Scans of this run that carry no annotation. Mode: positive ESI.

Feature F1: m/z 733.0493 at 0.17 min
(115.0353,12%), (131.0026,21%), (149.0111,18%), (377.0118,40%), (386.0209,14%), (397.0302,10%), (602.0308,9%), (622.0272,100%), (623.0342,18%), (644.0119,48%)

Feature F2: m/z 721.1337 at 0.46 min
(100.1110,34%), (540.0043,4%), (622.0294,100%), (623.0351,15%)

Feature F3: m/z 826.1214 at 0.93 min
(188.0694,35%), (189.0714,3%), (203.0500,11%), (205.0950,14%), (622.0286,100%), (623.0298,12%), (624.0330,3%), (644.0087,3%)

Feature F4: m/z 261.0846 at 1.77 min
(115.0533,4%), (118.0651,4%), (130.9987,23%), (142.0632,21%), (145.0763,7%), (149.0108,12%), (167.0216,7%), (170.0590,100%), (171.0616,8%), (188.0685,25%)

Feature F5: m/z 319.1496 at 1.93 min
(132.0419,4%), (151.0578,4%), (203.0835,4%), (231.0760,24%), (232.0813,4%), (232.1066,4%), (233.1364,10%), (259.1187,27%), (260.1189,4%), (277.1288,100%), (278.1347,12%), (284.1142,19%), (302.1244,27%), (319.1489,7%)

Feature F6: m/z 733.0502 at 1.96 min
(130.9998,26%), (149.0090,24%), (377.0139,28%), (602.0272,14%), (622.0299,100%), (623.0295,10%), (644.0086,51%)

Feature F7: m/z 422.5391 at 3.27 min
(131.0013,100%), (149.0094,89%), (167.0225,25%), (413.9849,22%)

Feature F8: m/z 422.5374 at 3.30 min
(112.9909,28%), (131.0019,100%), (149.0112,71%), (167.0206,36%), (393.9747,24%)

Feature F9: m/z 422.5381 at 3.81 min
(98.9758,17%), (130.9991,65%), (149.0100,100%), (167.0221,24%), (415.9702,22%)

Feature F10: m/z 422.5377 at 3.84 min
(131.0003,100%), (149.0119,94%), (167.0207,29%), (169.1288,27%)

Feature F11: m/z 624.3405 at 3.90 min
(393.9692,2%), (475.9930,3%), (477.9888,4%), (540.0057,11%), (558.0165,4%), (622.0289,100%)

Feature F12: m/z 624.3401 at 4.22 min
(393.9679,2%), (455.9877,2%), (475.9929,3%), (477.9883,5%), (540.0054,11%), (558.0165,4%), (622.0291,100%)

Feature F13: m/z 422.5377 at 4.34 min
(131.0006,97%), (149.0090,100%), (167.0194,37%), (331.9551,28%), (393.9716,34%), (413.9817,28%)

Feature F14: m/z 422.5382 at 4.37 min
(98.9744,35%), (131.0022,85%), (149.0116,100%), (167.0197,50%), (413.9798,33%)

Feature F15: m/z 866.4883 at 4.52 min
(866.4918,100%)

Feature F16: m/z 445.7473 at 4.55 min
(85.0278,1%), (129.0545,2%), (372.7175,2%), (398.3412,48%), (399.3438,12%), (400.3450,2%), (445.7465,100%)

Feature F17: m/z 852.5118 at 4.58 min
(850.4962,3%), (852.5125,100%)

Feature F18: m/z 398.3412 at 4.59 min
(98.0960,1%), (149.0117,1%), (398.3408,100%)

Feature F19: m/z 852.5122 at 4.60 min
(852.5121,100%)

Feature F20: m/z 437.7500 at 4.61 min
(98.0981,29%), (398.3401,100%), (399.3440,21%), (437.7499,95%)

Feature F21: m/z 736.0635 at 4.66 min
(115.0384,15%), (131.0013,19%), (149.0111,26%), (167.0189,27%), (169.1332,14%), (377.0137,45%), (425.2373,15%), (602.0157,16%), (622.0287,95%), (623.0290,16%), (644.0117,100%), (645.0075,21%)

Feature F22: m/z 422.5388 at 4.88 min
(130.9998,99%), (149.0102,100%), (167.0212,38%), (415.9704,28%)

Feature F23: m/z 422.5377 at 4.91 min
(131.0018,98%), (149.0101,100%), (167.0211,30%), (289.9430,18%), (351.9576,17%), (413.9757,24%)

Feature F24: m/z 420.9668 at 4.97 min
(84.0812,34%), (86.0973,28%), (102.0518,24%), (130.9989,39%), (149.0115,100%), (167.0183,44%), (393.9695,19%)

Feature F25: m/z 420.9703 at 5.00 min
(130.9990,100%), (149.0101,58%), (288.4814,25%), (297.4864,27%), (307.4925,21%), (308.4887,20%), (376.5196,39%)

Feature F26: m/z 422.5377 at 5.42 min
(112.9909,15%), (130.9995,100%), (149.0102,49%), (167.0190,25%), (393.9653,15%)

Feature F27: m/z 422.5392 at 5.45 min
(112.9894,19%), (130.9994,100%), (149.0089,75%), (167.0213,24%)

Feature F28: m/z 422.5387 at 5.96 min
(130.9992,78%), (149.0111,100%), (167.0189,18%), (307.4851,19%), (308.4882,28%)

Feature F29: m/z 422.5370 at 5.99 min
(98.9738,29%), (130.9993,100%), (149.0107,98%), (167.0221,51%), (393.9621,29%)

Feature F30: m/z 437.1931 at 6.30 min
(303.1195,6%), (437.1913,100%)

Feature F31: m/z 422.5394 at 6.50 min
(131.0009,95%), (149.0128,100%), (167.0202,49%), (297.4850,36%), (317.4952,26%)

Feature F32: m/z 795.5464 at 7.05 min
(795.5450,100%)

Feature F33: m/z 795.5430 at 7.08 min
(795.5443,100%), (795.6445,2%)

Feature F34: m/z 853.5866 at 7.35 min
(117.0909,1%), (853.5864,100%)

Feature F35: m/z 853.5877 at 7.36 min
(184.0720,2%), (853.5878,100%)

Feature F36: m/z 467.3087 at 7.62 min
(464.2996,5%), (467.3081,100%)

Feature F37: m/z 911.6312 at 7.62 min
(911.5103,2%), (911.6290,100%)

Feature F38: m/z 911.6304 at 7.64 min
(338.0755,1%), (911.6296,100%)

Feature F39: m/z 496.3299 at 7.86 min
(252.1483,3%), (496.3300,100%)

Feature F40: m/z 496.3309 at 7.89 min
(313.2004,2%), (389.2499,4%), (493.3238,3%), (493.8326,2%), (494.3229,2%), (496.3298,100%)

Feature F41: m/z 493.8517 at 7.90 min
(493.3233,87%), (493.8324,100%)

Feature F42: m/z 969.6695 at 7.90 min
(969.5615,2%), (969.6722,100%)

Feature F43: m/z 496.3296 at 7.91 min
(331.2119,4%), (389.2524,4%), (493.3272,6%), (496.3296,100%)

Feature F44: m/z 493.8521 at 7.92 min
(493.3298,100%)

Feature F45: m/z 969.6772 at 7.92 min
(969.6774,100%)

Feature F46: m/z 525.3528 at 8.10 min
(313.2014,3%), (319.1931,4%), (337.2050,9%), (338.2112,3%), (377.2723,3%), (525.3523,100%)

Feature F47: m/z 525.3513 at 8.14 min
(389.2481,3%), (447.2910,1%), (525.3513,100%)

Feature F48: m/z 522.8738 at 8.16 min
(389.2500,100%), (520.2664,97%)

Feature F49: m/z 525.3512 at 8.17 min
(522.3447,3%), (525.3514,100%)

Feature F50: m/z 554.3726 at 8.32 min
(184.0712,6%), (551.6348,9%), (554.3715,100%)

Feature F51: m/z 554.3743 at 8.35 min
(184.0716,3%), (551.6272,3%), (554.3718,100%)

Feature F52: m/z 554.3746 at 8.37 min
(313.2022,1%), (389.2531,1%), (447.2904,1%), (551.6384,1%), (552.3793,2%), (554.3739,100%)

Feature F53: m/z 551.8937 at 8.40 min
(117.0909,72%), (389.2492,100%), (447.2939,59%), (505.3331,47%)

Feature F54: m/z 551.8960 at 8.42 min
(389.2496,100%)

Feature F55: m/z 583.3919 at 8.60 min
(389.2591,1%), (447.2875,2%), (505.3384,2%), (583.3952,100%)

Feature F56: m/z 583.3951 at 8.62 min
(389.2521,1%), (447.2942,1%), (505.3353,1%), (583.3946,100%)

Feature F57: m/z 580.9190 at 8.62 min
(389.2514,54%), (447.2894,100%)

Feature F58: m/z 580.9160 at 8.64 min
(117.0892,77%), (447.2950,100%)

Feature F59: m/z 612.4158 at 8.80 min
(389.2492,4%), (447.2940,3%), (612.4162,100%)

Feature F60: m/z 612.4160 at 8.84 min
(117.0881,1%), (389.2561,1%), (447.2890,2%), (505.3367,1%), (563.3710,1%), (612.4159,100%)

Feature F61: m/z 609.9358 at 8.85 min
(389.2549,100%), (448.2984,60%)

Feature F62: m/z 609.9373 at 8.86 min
(117.0907,37%), (313.1973,45%), (389.2538,100%), (447.2955,65%), (505.3340,42%)

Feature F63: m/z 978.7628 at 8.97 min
(282.2778,42%), (283.2847,7%), (306.2789,100%), (307.2834,19%), (308.2937,3%), (575.5041,52%), (576.5075,22%), (577.5128,6%), (599.5110,15%), (600.5122,6%)

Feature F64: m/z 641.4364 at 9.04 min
(447.2932,2%), (563.3768,2%), (641.4376,100%)

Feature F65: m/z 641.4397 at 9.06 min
(447.3055,2%), (505.3370,2%), (641.4388,100%)

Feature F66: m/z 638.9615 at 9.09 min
(117.0871,100%), (157.1029,72%)

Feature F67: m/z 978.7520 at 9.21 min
(263.2357,5%), (282.2788,38%), (283.2832,7%), (306.2791,100%), (307.2812,20%), (308.2970,3%), (575.5073,45%), (576.5101,22%), (577.5120,4%), (599.5085,16%), (600.5069,11%)

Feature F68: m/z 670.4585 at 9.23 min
(575.5075,8%), (670.4592,100%)

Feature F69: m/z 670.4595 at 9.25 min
(117.0914,2%), (447.2911,2%), (670.4592,100%)

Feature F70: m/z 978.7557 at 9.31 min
(239.2393,2%), (263.2376,3%), (282.2800,28%), (283.2809,7%), (306.2799,100%), (307.2822,19%), (308.2892,3%), (575.5073,55%), (576.5100,20%), (577.5145,6%), (599.5079,21%), (600.5092,10%)

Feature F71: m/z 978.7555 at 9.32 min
(263.2346,3%), (282.2789,39%), (283.2834,8%), (306.2794,100%), (307.2838,24%), (308.2861,5%), (575.5073,50%), (576.5114,18%), (577.5142,5%), (599.5033,15%), (600.5143,7%), (601.5135,2%), (809.6496,2%)

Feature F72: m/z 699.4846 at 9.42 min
(124.9992,6%), (184.0728,100%), (599.5053,5%), (600.5049,5%), (601.5200,4%), (603.5344,12%), (699.4799,60%)

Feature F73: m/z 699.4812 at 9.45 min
(157.1011,3%), (184.0722,100%), (185.0766,5%), (265.2534,3%), (337.2712,4%), (599.5003,5%), (602.5217,4%), (603.5400,11%), (699.4800,96%)

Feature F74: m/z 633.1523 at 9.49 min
(223.0618,7%), (225.0610,5%), (285.0084,4%), (287.0076,4%), (299.0610,6%), (300.0624,4%), (301.0587,4%), (355.0704,6%), (356.0714,7%), (357.0684,13%), (358.0697,3%), (361.0298,3%), (373.1024,4%), (633.1523,100%)

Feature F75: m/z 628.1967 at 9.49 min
(223.0625,61%), (225.0432,21%), (267.0000,11%), (281.0524,12%), (285.0093,27%), (299.0615,54%), (300.0612,15%), (355.0695,100%), (356.0719,40%), (357.0677,19%), (359.0278,30%), (360.0299,11%), (371.1018,23%), (429.0912,12%)

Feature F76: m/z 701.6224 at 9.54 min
(105.0688,3%), (131.0850,4%), (184.0722,36%), (355.2996,10%), (356.3036,3%), (367.3012,3%), (384.3268,100%), (385.3309,29%), (386.3339,4%), (401.3530,45%), (402.3573,14%), (665.6007,34%), (666.6038,16%), (667.6031,4%)

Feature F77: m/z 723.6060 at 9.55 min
(666.4879,1%), (723.6049,100%)

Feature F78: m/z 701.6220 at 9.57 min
(105.0703,5%), (131.0856,4%), (184.0722,65%), (185.0771,4%), (355.2995,11%), (356.3067,5%), (384.3266,100%), (385.3306,26%), (386.3351,4%), (401.3527,41%), (402.3546,13%), (603.5350,4%), (665.6002,25%), (666.6041,11%)

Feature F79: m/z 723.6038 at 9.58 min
(666.4951,3%), (723.6061,100%)

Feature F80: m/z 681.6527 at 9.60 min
(100.1100,6%), (117.1417,3%), (364.3597,19%), (365.3624,4%), (381.3842,95%), (382.3883,30%), (383.3925,3%), (645.6336,100%), (646.6341,47%), (647.6425,10%), (663.6428,11%), (664.6487,4%), (681.6547,4%)

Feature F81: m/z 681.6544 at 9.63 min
(100.1103,8%), (363.3729,2%), (364.3570,23%), (365.3629,5%), (381.3842,100%), (382.3878,26%), (383.3937,4%), (399.3979,2%), (645.6309,67%), (646.6398,32%), (647.6407,5%), (663.6457,7%), (664.6475,4%), (681.6476,2%)

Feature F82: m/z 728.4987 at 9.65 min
(157.1051,5%), (184.0745,15%), (505.3330,4%), (725.6160,4%), (728.4982,100%)

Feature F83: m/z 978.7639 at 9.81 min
(184.0747,2%), (282.2787,40%), (283.2819,8%), (305.9828,2%), (306.2795,100%), (307.2832,22%), (308.2895,7%), (575.5057,52%), (576.5069,27%), (577.5165,6%), (599.5062,18%), (600.5084,11%), (810.6065,4%)

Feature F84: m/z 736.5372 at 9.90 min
(184.0724,16%), (734.5849,2%), (736.5359,100%)

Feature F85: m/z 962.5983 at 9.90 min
(681.3378,8%), (962.5948,100%)

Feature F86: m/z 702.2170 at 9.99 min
(184.0721,44%), (223.0622,48%), (225.0433,21%), (281.0497,13%), (285.0094,31%), (299.0605,54%), (300.0633,15%), (355.0699,100%), (356.0712,30%), (357.0695,22%), (359.0287,38%), (371.1016,29%), (372.1030,14%), (429.0900,29%)

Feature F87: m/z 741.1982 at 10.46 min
(147.0644,16%), (149.0445,33%), (167.0544,24%), (184.0715,35%), (225.0424,22%), (239.0947,30%), (281.0523,22%), (299.0612,100%), (300.0635,25%), (341.0178,15%), (355.0689,21%), (359.0288,40%), (360.0286,18%), (415.0369,25%)

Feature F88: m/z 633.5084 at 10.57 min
(239.2331,4%), (355.2842,14%), (377.2664,4%), (523.4718,16%), (545.4471,7%), (633.5087,100%)

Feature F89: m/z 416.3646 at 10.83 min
(123.0802,4%), (150.0662,18%), (151.0738,100%), (152.0785,17%), (164.0819,6%), (165.0866,2%), (176.0780,3%), (177.0923,3%), (191.1049,20%), (416.3633,18%)

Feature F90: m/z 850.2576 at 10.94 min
(223.0612,28%), (281.0473,11%), (285.0093,22%), (299.0613,33%), (355.0700,100%), (356.0704,34%), (357.0703,24%), (359.0274,42%), (360.0302,15%), (371.1005,38%), (372.1003,20%), (429.0906,24%), (445.1193,13%), (685.5394,13%)

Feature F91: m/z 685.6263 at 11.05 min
(105.0681,14%), (131.0860,4%), (355.2991,7%), (384.3260,57%), (385.3290,17%), (386.3421,100%), (387.3458,29%), (401.3528,22%), (402.3586,5%), (403.3689,23%), (404.3732,6%), (569.3190,3%), (667.6171,28%), (668.6199,11%)

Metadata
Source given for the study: food metagenome
Acquired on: maXis
This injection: setting: solid material, frozen; extract: ethanol-water (19:1); material: White_potato_hash_brown_from_fresh; food category: food_source_plant; method: C18 reverse phase UHPLC, ESI positive, Bruker maXis impact HD
Study: GFOP - Food - Beverage - Data set 1
Tags: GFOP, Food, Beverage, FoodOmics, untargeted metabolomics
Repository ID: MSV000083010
